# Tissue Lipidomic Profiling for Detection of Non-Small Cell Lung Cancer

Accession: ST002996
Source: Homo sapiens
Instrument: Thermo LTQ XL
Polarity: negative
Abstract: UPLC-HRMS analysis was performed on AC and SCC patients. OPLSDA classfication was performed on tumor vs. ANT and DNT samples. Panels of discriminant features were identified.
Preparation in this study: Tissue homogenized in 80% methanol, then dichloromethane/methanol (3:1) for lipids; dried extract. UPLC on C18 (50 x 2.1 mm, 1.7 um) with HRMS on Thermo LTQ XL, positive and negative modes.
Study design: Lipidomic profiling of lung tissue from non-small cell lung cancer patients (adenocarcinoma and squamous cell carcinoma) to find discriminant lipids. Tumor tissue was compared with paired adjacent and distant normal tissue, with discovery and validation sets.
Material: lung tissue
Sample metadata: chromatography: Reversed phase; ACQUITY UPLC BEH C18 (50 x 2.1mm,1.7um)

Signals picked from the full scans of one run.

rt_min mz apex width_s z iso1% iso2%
9.31 823.5467 4.0e4 7 - - -
9.31 650.4966 3.9e4 8 - - -
9.31 118.9909 3.2e4 17 - - -
9.31 109.0390 3.1e4 9 - - -
9.33 311.2009 4.9e4 15 - - -
9.33 179.0448 4.6e4 24 - - -
9.33 308.0981 3.9e4 13 - - -
9.33 223.0098 3.8e4 24 - - -
9.33 107.0234 3.7e4 27 - - -
9.33 121.0391 3.0e4 16 - - -
9.35 458.4206 4.1e4 23 - - -
9.35 872.6567 4.0e4 8 - - -
9.35 112.0024 3.5e4 22 - - -
9.37 755.5646 5.2e4 35 - - -
9.37 134.8930 3.3e4 30 - - -
9.39 133.9980 4.7e5 20 - - -
9.39 883.6246 3.9e5 21 - - -
9.39 227.0200 7.4e4 29 - - -
9.39 843.6281 5.6e4 17 - - -
9.39 759.5533 4.7e4 37 - - -
9.39 186.0295 4.2e4 12 - - -
9.39 109.9979 4.0e4 10 - - -
9.39 117.0540 3.4e4 10 - - -
9.39 201.1120 3.2e4 17 - - -
9.41 138.0181 8.3e4 64 - - -
9.41 150.0010 4.4e4 37 - - -
9.41 155.0347 4.1e4 14 - - -
9.41 139.0133 3.6e4 67 - - -
9.41 142.0394 3.5e4 15 - - -
9.41 113.9873 3.2e4 16 - - -
9.41 179.0548 3.2e4 10 - - -
9.43 885.6299 4.6e4 10 - - -
9.45 761.5345 2.7e5 85 - - -
9.45 115.0384 4.7e4 24 - - -
9.45 585.5275 4.7e4 39 - - -
9.45 130.0394 4.3e4 29 - - -
9.45 599.4988 3.5e4 24 - - -
9.47 818.5320 1.8e5 28 1 58 -
9.47 249.9773 1.3e5 5 - - -
9.47 598.5398 5.0e4 14 - - -
9.49 505.3314 5.5e4 59 - - -
9.49 740.5520 3.0e4 10 - - -
9.51 169.9982 6.9e4 20 - - -
9.51 297.2427 5.1e4 33 - - -
9.51 221.1536 4.1e4 26 - - -
9.51 860.5382 4.1e4 28 - - -
9.51 671.4646 3.7e4 22 - - -
9.51 142.0494 3.5e4 20 - - -
9.53 751.4879 7.6e4 23 - - -
9.53 187.8879 7.5e4 22 - - -
9.53 744.5175 7.0e4 16 - - -
9.53 231.9990 6.5e4 74 - - -
9.53 191.1064 5.2e4 37 - - -
9.53 163.0386 4.1e4 23 - - -
9.53 368.2668 3.4e4 21 - - -
9.55 187.6371 1.5e5 20 - - -
9.55 824.5776 7.5e4 23 - - -
9.55 194.0095 5.4e4 25 - - -
9.55 851.4703 5.0e4 15 - - -
9.55 152.0086 4.7e4 27 - - -
9.55 163.0232 3.6e4 13 - - -
9.57 700.4754 6.9e4 10 - - -
9.57 950.5972 5.5e4 9 - - -
9.57 943.0058 4.9e4 15 - - -
9.57 908.6358 4.3e4 15 - - -
9.57 194.0194 3.9e4 37 - - -
9.59 750.6148 2.9e5 21 - - -
9.59 750.6008 1.9e5 12 - - -
9.59 829.5958 1.0e5 10 - - -
9.59 878.5891 8.7e4 45 - - -
9.59 800.4527 6.7e4 14 - - -
9.59 159.0014 5.8e4 25 - - -
9.59 112.0023 4.0e4 8 - - -
9.61 892.6833 4.6e4 25 - - -
9.62 958.5159 1.1e5 10 2 106 -
9.62 175.1330 9.5e4 19 - - -
9.62 823.5689 6.0e4 7 - - -
9.62 163.0022 4.5e4 52 - - -
9.62 325.2164 3.7e4 23 - - -
9.64 877.5778 1.4e5 12 - - -
9.64 915.5937 1.1e5 15 1 59 -
9.64 796.9572 8.2e4 15 2 83 -
9.64 673.4804 5.6e4 42 - - -
9.64 572.4814 5.4e4 10 - - -
9.66 281.2477 7.4e4 32 - - -
9.66 891.6790 7.1e4 23 - - -
9.66 157.0140 4.0e4 24 - - -
9.66 175.3839 3.9e4 16 - - -
9.68 904.6175 3.8e5 17 1 58 24
9.68 849.5845 3.2e5 15 1 49 -
9.68 756.5523 1.1e5 34 - - -
9.68 850.4688 7.8e4 20 - - -
9.68 699.5154 5.4e4 10 - - -
9.68 228.0153 4.7e4 49 - - -
9.68 843.6279 4.7e4 15 - - -
9.68 786.5645 4.4e4 29 - - -
9.68 138.0082 4.2e4 68 - - -
9.68 719.4854 4.1e4 20 - - -
9.68 189.0292 3.4e4 14 - - -
9.68 171.0297 3.4e4 10 - - -
9.70 303.2321 7.3e4 30 - - -
9.70 880.6045 5.8e4 31 - - -
9.70 812.5784 4.2e4 20 - - -
9.70 596.5245 3.3e4 10 - - -
9.70 221.1535 3.0e4 13 - - -
9.72 481.3311 4.5e4 10 - - -
9.74 171.0650 5.0e4 20 - - -
9.74 204.9878 3.5e4 28 - - -
9.76 133.9980 4.8e5 8 - - -
9.76 762.9428 3.4e5 17 2 78 -
9.76 676.5199 7.8e4 30 - - -
9.76 750.4854 7.4e4 19 - - -
9.76 833.5172 4.9e4 37 - - -
9.76 283.2635 3.6e4 12 - - -
9.76 204.9991 3.5e4 14 - - -
9.76 849.5470 3.2e4 15 - - -
9.78 602.5091 1.2e5 27 - - -
9.78 1176.7620 7.0e4 13 - - -
9.78 121.0391 4.6e4 7 - - -
9.78 134.8930 4.4e4 14 - - -
9.80 788.4819 7.6e4 28 - - -
9.80 789.4694 6.3e4 29 - - -
9.80 613.5496 5.6e4 13 - - -
9.80 338.1968 4.4e4 13 - - -
9.80 667.0617 3.5e4 8 - - -
9.80 283.1908 3.2e4 13 - - -
9.80 183.0033 2.8e4 16 - - -
9.82 139.0055 1.4e5 49 - - -
9.82 893.6083 9.9e4 21 - - -
9.82 191.1063 8.1e4 12 - - -
9.82 764.4472 7.7e4 14 - - -
9.82 564.5354 6.4e4 14 - - -
9.82 764.5237 6.3e4 32 - - -
9.82 869.6429 4.2e4 14 - - -
9.82 130.0494 3.8e4 199 - - -
9.82 810.6023 3.6e4 13 - - -
9.82 175.0247 3.6e4 8 - - -
9.84 600.5118 4.4e5 17 1 40 -
9.84 627.5309 2.8e5 29 1 41 -
9.84 829.5820 1.7e5 49 - - -
9.84 1177.7659 5.8e4 17 - - -
9.84 680.5345 4.9e4 20 - - -
9.84 171.1013 4.2e4 6 - - -
9.84 788.9581 4.0e4 10 - - -
9.84 193.0141 3.7e4 7 - - -
9.84 162.9811 3.6e4 17 - - -
9.84 134.0344 3.1e4 23 - - -
9.86 313.0778 1.1e5 19 - - -
9.86 218.0097 5.0e4 19 - - -
9.86 224.0265 4.7e4 15 - - -
9.86 867.6294 4.1e4 34 - - -
9.86 239.0312 3.5e4 6 - - -
9.86 145.0854 3.3e4 24 - - -
9.86 112.9976 3.1e4 18 - - -
9.86 117.0540 3.1e4 16 - - -
9.86 215.9926 2.9e4 16 - - -
9.88 149.0080 1.3e5 21 - - -
9.88 868.5975 9.4e4 44 - - -
9.88 1157.2494 6.4e4 22 - - -
9.88 874.5783 6.2e4 13 - - -
9.88 879.5995 6.1e4 15 - - -
9.88 194.0194 3.7e4 15 - - -
9.88 122.0312 2.9e4 9 - - -
9.89 754.5644 4.0e5 29 1 22 -
9.89 239.0587 2.9e5 17 - - -
9.89 1099.2705 2.7e5 21 1 106 94
9.89 165.0394 2.4e5 23 - - -
9.89 603.5118 6.5e4 15 - - -
9.89 225.0240 6.2e4 19 - - -
9.91 678.5279 3.5e5 23 1 48 -
9.91 223.0273 3.2e5 20 - - -
9.91 794.5329 5.5e4 22 - - -
9.91 255.2320 4.4e4 25 - - -
9.93 780.5638 1.2e5 45 - - -
9.93 112.0024 4.6e4 12 - - -
9.93 117.0176 3.7e4 29 - - -
9.93 180.0038 3.4e4 38 - - -
9.93 769.5033 3.2e4 10 - - -
9.93 184.0251 3.2e4 8 - - -
9.93 599.4993 3.0e4 7 - - -
9.95 746.5693 7.0e4 8 - - -
9.95 209.0093 5.9e4 15 - - -
9.95 240.0580 5.1e4 12 - - -
9.95 908.6369 4.7e4 12 - - -
9.97 866.5897 4.5e5 68 1 63 -
9.97 832.5388 7.4e4 21 - - -
9.97 744.5174 7.1e4 13 - - -
9.97 1156.7475 5.8e4 14 - - -
9.97 213.9884 4.3e4 14 - - -
9.97 699.5161 4.2e4 23 - - -
9.97 381.2791 4.0e4 9 - - -
9.97 142.0494 3.6e4 21 - - -
9.97 875.6040 3.4e4 10 - - -
9.97 179.0448 3.2e4 8 - - -
9.97 188.9930 2.9e4 10 - - -
9.99 213.0042 8.0e4 256 - - -
9.99 127.9722 3.5e4 9 - - -
10.01 121.0027 5.0e5 59 - - -
10.01 1169.7551 6.6e4 17 2 110 -
10.01 186.0295 3.6e4 70 - - -
